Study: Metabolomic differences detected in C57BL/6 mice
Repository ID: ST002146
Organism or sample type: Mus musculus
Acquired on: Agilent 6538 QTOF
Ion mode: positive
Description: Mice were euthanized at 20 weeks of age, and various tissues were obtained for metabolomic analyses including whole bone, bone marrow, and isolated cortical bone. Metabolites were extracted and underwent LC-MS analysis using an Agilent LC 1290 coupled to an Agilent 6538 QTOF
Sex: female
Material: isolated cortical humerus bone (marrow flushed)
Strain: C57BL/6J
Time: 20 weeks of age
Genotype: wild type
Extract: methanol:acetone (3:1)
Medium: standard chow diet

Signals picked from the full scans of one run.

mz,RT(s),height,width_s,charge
500.391,61,3.6e4,8,-
771.439,61,3.0e4,7,1
639.360,61,2.6e4,11,1
377.227,61,2.5e4,27,-
432.231,61,2.5e4,7,1
614.474,61,1.9e4,5,-
162.123,61,1.7e4,10,-
268.205,61,1.5e4,10,-
741.426,61,1.2e4,10,-
669.410,63,2.5e6,8,1
664.453,63,1.9e6,7,1
708.485,63,6.4e5,5,-
289.155,63,4.1e5,8,1
136.110,63,1.0e5,8,-
692.598,63,7.2e4,8,1
489.298,63,6.4e4,12,1
647.432,63,2.4e4,5,-
267.175,63,2.3e4,12,-
284.203,63,2.2e4,10,-
148.110,63,2.0e4,10,-
815.470,63,1.8e4,8,1
137.110,63,1.8e4,8,-
456.361,63,1.6e4,8,-
658.505,63,1.5e4,7,-
661.480,63,1.3e4,10,-
134.093,63,1.1e4,10,-
590.226,63,1.1e4,10,-
122.095,64,3.8e5,11,-
685.386,64,1.7e5,7,1
720.515,64,1.4e5,7,1
616.459,64,5.3e4,8,1
808.572,64,1.5e4,19,1
273.126,64,1.4e4,7,-
312.236,65,1.3e5,12,-
453.164,65,8.5e4,11,1
644.488,65,4.8e4,10,1
176.025,65,1.8e4,12,-
722.495,65,1.7e4,10,-
102.127,67,4.0e5,14,1
764.539,67,6.0e4,11,1
750.525,67,1.6e4,5,-
736.510,68,1.2e6,8,1
708.476,68,1.0e6,5,1
713.437,68,9.8e5,11,1
729.410,68,1.4e5,10,1
231.117,68,2.2e4,8,-
628.336,68,1.8e4,8,1
660.478,70,3.6e4,15,1
688.513,71,5.0e4,10,1
108.077,71,1.1e4,27,-
243.117,74,2.4e4,11,-
752.509,75,4.3e5,18,1
618.446,75,1.3e4,12,-
604.438,76,1.7e6,11,1
780.536,76,9.2e5,11,1
520.506,76,3.2e4,8,1
630.614,76,2.7e4,12,1
538.511,76,2.4e4,8,1
650.639,76,2.0e4,10,1
605.575,76,1.9e4,8,-
646.609,76,1.9e4,10,1
632.624,76,1.7e4,10,1
628.598,76,1.5e4,8,1
668.583,78,2.0e4,19,-
588.529,78,1.1e4,8,-
356.256,79,8.8e4,15,1
732.542,79,4.9e4,11,1
670.599,79,3.4e4,20,1
750.497,79,2.1e4,8,1
672.618,79,1.9e4,19,1
662.473,79,1.9e4,11,-
783.542,79,1.8e4,20,1
310.218,79,1.3e4,8,-
648.459,80,2.6e6,10,1
192.155,80,4.2e5,22,1
174.143,80,2.0e5,22,-
600.460,80,5.2e4,10,1
156.135,80,3.4e4,20,1
627.387,80,3.2e4,14,-
474.252,80,3.2e4,12,1
444.272,80,2.5e4,16,1
400.250,80,2.3e4,16,1
116.106,80,2.2e4,22,-
175.150,80,2.2e4,22,-
794.522,80,1.9e4,7,1
298.220,80,1.7e4,15,1
625.489,80,1.7e4,8,-
838.573,80,1.6e4,10,-
642.503,80,1.3e4,14,1
262.196,80,1.3e4,25,-
121.037,80,1.2e4,15,-
232.149,80,1.2e4,25,-
267.056,82,6.0e4,15,1
706.497,82,2.0e4,8,-
231.080,82,1.5e4,11,-
113.031,82,1.4e4,11,-
409.213,82,1.1e4,15,1
824.562,83,5.2e5,11,1
393.219,83,9.4e4,15,1
265.076,83,4.4e4,14,1
326.210,83,1.3e4,12,1
134.113,83,1.3e4,19,-
242.093,83,1.1e4,8,-
692.488,85,1.8e6,12,1
438.194,85,8.2e4,16,-
321.123,85,3.8e4,18,1
192.020,85,3.1e4,16,1
664.560,85,2.0e4,10,1
669.410,86,7.6e5,10,1
685.386,86,1.0e5,10,1
275.107,86,3.7e4,16,1
817.457,86,3.1e4,40,1
533.101,86,3.1e4,18,1
269.072,86,2.0e4,14,-
370.241,86,1.5e4,11,-
319.132,87,5.2e4,20,1
333.182,87,3.4e4,14,1
776.568,87,2.4e4,16,1
531.128,87,2.2e4,14,1
386.230,87,1.2e4,20,1
416.101,87,1.1e4,12,1
289.036,89,9.3e4,29,-
287.059,89,3.7e4,14,1
204.118,89,2.7e4,14,1
418.076,89,2.6e4,18,1
750.525,89,1.4e4,11,-
553.103,89,1.2e4,11,1
363.155,90,3.1e4,38,-
421.196,90,1.2e4,15,1
174.010,91,5.4e4,22,-
555.085,91,2.7e4,18,1
440.060,91,2.1e4,16,1
628.336,91,1.6e4,18,-
347.164,91,1.4e4,18,-
713.437,93,9.8e5,11,1
708.485,93,5.2e5,12,1
729.410,93,9.8e4,14,1
868.586,93,9.1e4,22,1
716.441,93,1.7e4,14,1
195.117,94,1.7e4,26,-
414.266,94,1.1e4,16,-
160.132,95,2.6e4,19,1
660.478,95,2.2e4,14,1
840.558,97,7.1e4,37,1
861.487,97,2.0e4,19,1
465.222,97,1.1e4,20,1
391.188,98,1.7e4,16,1
291.050,100,1.3e4,22,1
173.076,101,3.6e4,22,-
757.458,102,9.3e5,14,1
752.509,102,4.0e5,15,1
123.088,102,1.7e5,38,-
773.440,102,6.0e4,19,1
771.478,102,1.1e4,15,1
709.467,104,4.1e4,8,1
104.104,105,3.3e5,25,1
704.511,105,2.3e4,15,1
217.103,109,1.1e6,26,1
435.215,109,1.6e4,18,1
748.536,110,1.5e4,38,1
509.252,110,1.2e4,23,-
884.587,112,3.1e4,20,1
796.533,113,2.0e5,20,1
560.497,113,1.2e4,12,1
815.500,113,1.2e4,20,1
668.583,113,1.1e4,15,-
801.487,115,7.7e5,14,1
753.492,116,5.2e4,10,1
203.011,116,4.7e4,34,-
912.618,116,2.2e4,20,1
175.021,116,1.7e4,11,-
197.001,117,2.0e5,20,1
239.142,117,6.5e4,15,-
284.203,117,6.2e4,12,1
329.043,117,1.7e4,22,1
834.669,117,1.4e4,27,1
832.651,117,1.2e4,10,1
429.163,119,1.8e4,16,-
218.982,120,6.0e4,20,1
407.182,120,3.6e4,22,1
479.241,120,1.6e4,10,1
553.275,120,1.1e4,20,1
841.554,121,4.4e4,31,1
414.981,121,1.1e4,14,-
859.529,123,1.5e4,12,1
845.516,124,6.0e5,11,1
434.250,124,8.0e4,8,2
475.799,124,1.2e4,14,2
261.128,125,3.2e6,18,1
153.039,125,8.9e4,16,-
110.031,125,3.4e4,18,1
797.515,127,5.7e4,11,1
136.013,127,1.7e4,16,-
283.172,128,1.7e4,16,-
328.230,129,3.7e4,16,1
473.193,132,2.5e4,20,1
451.212,132,2.4e4,25,-
203.051,134,5.1e4,14,1
104.990,134,1.8e4,29,-
903.555,134,1.3e4,12,1
192.941,134,1.1e4,19,-
889.538,135,3.3e5,12,1
456.264,135,1.6e5,16,2
214.136,136,1.5e5,25,1
233.061,136,2.1e4,18,-
305.154,138,1.8e6,16,1
841.536,138,4.9e4,12,1
432.267,138,2.5e4,25,2
137.106,139,2.5e4,42,-
517.218,140,2.1e4,19,1
977.594,142,4.5e4,26,1
107.965,143,8.7e4,23,-
550.620,144,3.2e4,34,1
495.231,144,1.9e4,22,1
485.282,144,1.5e4,11,2
260.925,144,1.2e4,20,-
933.562,146,1.4e5,27,1
120.101,146,1.0e5,35,1
102.088,146,9.6e4,34,1
243.936,146,4.6e4,26,-
929.592,146,2.0e4,26,1
478.275,147,2.0e5,12,2
350.184,149,3.2e5,15,-
885.569,149,3.2e4,26,1
349.176,150,2.3e6,15,-
454.276,150,6.5e4,11,2
351.180,150,5.4e4,14,1
372.252,150,4.5e4,15,-
327.197,150,2.5e4,15,1
344.222,150,1.3e4,15,1
561.239,150,1.1e4,16,-
123.088,151,5.7e5,78,-
365.153,151,1.8e4,11,1
135.001,151,1.6e4,68,-
327.065,153,1.9e4,19,1
226.948,155,6.6e4,23,1
539.262,155,1.4e4,25,-
1021.617,155,1.1e4,26,1
522.801,157,5.9e4,25,2
234.976,157,4.9e4,18,1
416.278,157,4.6e4,12,1
212.997,157,3.2e4,18,1
507.300,157,2.7e4,12,2
500.290,158,2.2e5,12,2
302.965,158,1.5e4,16,-
497.812,159,2.7e4,11,-
304.292,159,1.4e4,19,-
498.301,161,8.7e4,20,2
393.206,162,3.0e6,14,1
476.292,162,9.1e4,22,2
388.249,162,5.5e4,15,1
368.417,162,4.0e4,20,-
371.219,162,3.0e4,11,-
369.425,162,1.2e4,16,-
409.178,164,1.6e5,12,1
338.964,164,1.3e4,11,1
202.987,165,9.5e4,15,1
407.014,165,1.1e4,14,1
316.980,166,3.0e4,14,1
583.285,166,1.4e4,20,1
181.007,168,1.9e5,20,1
313.048,168,2.9e4,22,1
110.031,168,2.3e4,25,-
119.032,168,2.1e4,22,-
529.310,169,2.3e4,27,2
523.310,169,2.0e4,11,-
437.227,170,2.6e6,15,1
137.045,170,3.6e5,23,-
522.300,170,1.0e5,25,-
505.219,170,1.9e4,14,-
459.211,170,1.6e4,14,-
440.235,170,1.3e4,14,1
140.103,170,1.1e4,16,-
291.068,172,3.4e4,22,-
530.287,173,3.0e4,10,2
519.823,173,2.1e4,18,-
196.982,174,1.8e4,12,1
453.201,176,7.8e5,10,1
432.274,176,2.2e5,10,1
439.236,176,9.5e4,15,-
159.025,176,7.7e4,20,-
415.250,176,4.7e4,10,1
506.290,176,2.8e4,10,2
460.307,176,2.7e4,15,1
495.827,176,1.9e4,10,1
138.101,177,1.2e5,56,1
517.843,177,1.5e4,8,2
124.086,179,1.0e6,34,1
168.951,179,2.1e4,8,-
343.126,179,1.8e4,14,-
517.835,179,1.5e4,19,2
385.171,179,1.4e4,12,1
357.143,180,3.4e4,14,1
371.159,181,5.1e4,15,1
152.115,181,1.5e4,45,-
551.322,184,1.8e4,30,2
541.841,184,1.1e4,26,-
476.299,185,1.1e5,14,1
552.302,185,2.2e4,26,2
244.072,187,8.7e4,19,1
544.313,187,6.1e4,30,2
166.070,187,1.3e4,11,-
336.064,187,1.1e4,18,-
320.090,188,3.8e4,16,1
205.063,188,3.5e4,20,-
481.253,189,2.8e6,14,1
497.230,189,4.9e5,14,1
520.315,189,8.7e4,22,2
549.241,189,5.4e4,12,-
504.328,189,2.7e4,12,1
528.302,189,2.5e4,22,2
521.323,189,1.5e4,22,-
459.270,189,1.4e4,14,1
503.235,191,1.7e4,12,-
539.852,191,1.1e4,18,2
234.976,192,2.9e4,23,1
550.318,192,2.4e4,18,-
152.055,192,1.3e4,8,-
130.155,194,1.8e4,41,1
543.332,194,1.5e4,10,-
573.332,196,1.7e4,23,2
156.100,196,1.5e4,14,1
315.156,196,1.1e4,29,1
573.340,198,1.6e4,12,2
595.349,198,1.1e4,11,2
574.315,199,1.4e4,23,2
103.952,200,2.6e5,14,1
520.323,200,5.6e4,8,1
566.325,200,3.7e4,23,2
158.959,200,1.9e4,16,-
541.259,202,3.3e5,8,-
593.272,202,7.2e4,10,1
226.948,202,6.7e4,19,-
543.259,202,4.0e4,10,-
550.816,202,1.4e4,18,-
212.140,202,1.4e4,78,-
588.343,202,1.3e4,10,2
152.115,202,1.1e4,12,-
525.285,203,2.0e6,11,-
526.282,203,4.7e5,11,1
542.327,203,9.9e4,18,2
548.353,203,3.1e4,10,-
239.987,203,1.8e4,5,-
216.918,204,3.8e4,7,-
564.341,204,3.6e4,7,2
583.243,204,2.2e4,10,-
134.093,204,2.0e4,12,-
102.127,206,9.4e4,8,1
150.123,206,2.3e4,16,1
162.123,206,1.1e4,18,-
256.818,207,2.7e4,8,-
254.821,207,2.1e4,8,-
206.890,207,1.9e4,8,-
208.886,207,1.3e4,7,-
264.850,207,1.1e4,7,-
258.812,207,1.1e4,7,-
214.136,208,3.3e5,10,1
542.262,208,1.6e4,5,-
136.110,211,5.7e4,14,-
284.179,211,1.6e4,8,-
156.135,211,1.4e4,11,-
148.110,211,1.3e4,25,-
192.155,213,1.7e5,11,1
174.143,213,9.2e4,11,-
108.077,213,2.4e4,15,1
118.120,213,2.1e4,11,1
120.101,214,8.2e5,7,1
102.088,215,9.7e5,7,1
160.132,215,8.8e4,7,1
585.277,215,7.8e4,5,-
101.058,215,2.0e4,7,-
112.895,218,2.0e5,18,-
114.891,218,9.0e4,22,-
116.887,218,1.1e4,16,-
365.100,218,1.1e4,14,-
585.285,221,2.4e5,7,1
569.309,221,1.8e5,12,1
204.118,223,1.4e4,18,1
104.104,228,1.2e7,33,1
243.182,228,1.6e4,12,-
112.046,230,1.5e5,41,1
282.043,232,8.3e4,20,1
266.068,232,8.2e4,42,1
594.340,232,1.9e4,8,2
586.354,232,1.2e4,7,2
134.028,232,1.1e4,38,-
318.157,233,1.3e4,8,2
629.305,234,4.2e5,10,1
613.337,234,2.5e5,10,1
162.109,234,6.1e4,23,1
200.064,234,1.6e4,15,1
232.891,238,1.1e4,14,-
616.355,241,2.1e4,12,2
618.343,241,1.3e4,11,2
608.369,241,1.1e4,12,2
185.958,245,1.2e5,31,1
316.980,245,5.3e4,26,-
348.923,245,3.0e4,25,-
154.056,245,2.8e4,12,1
163.975,245,2.0e4,8,-
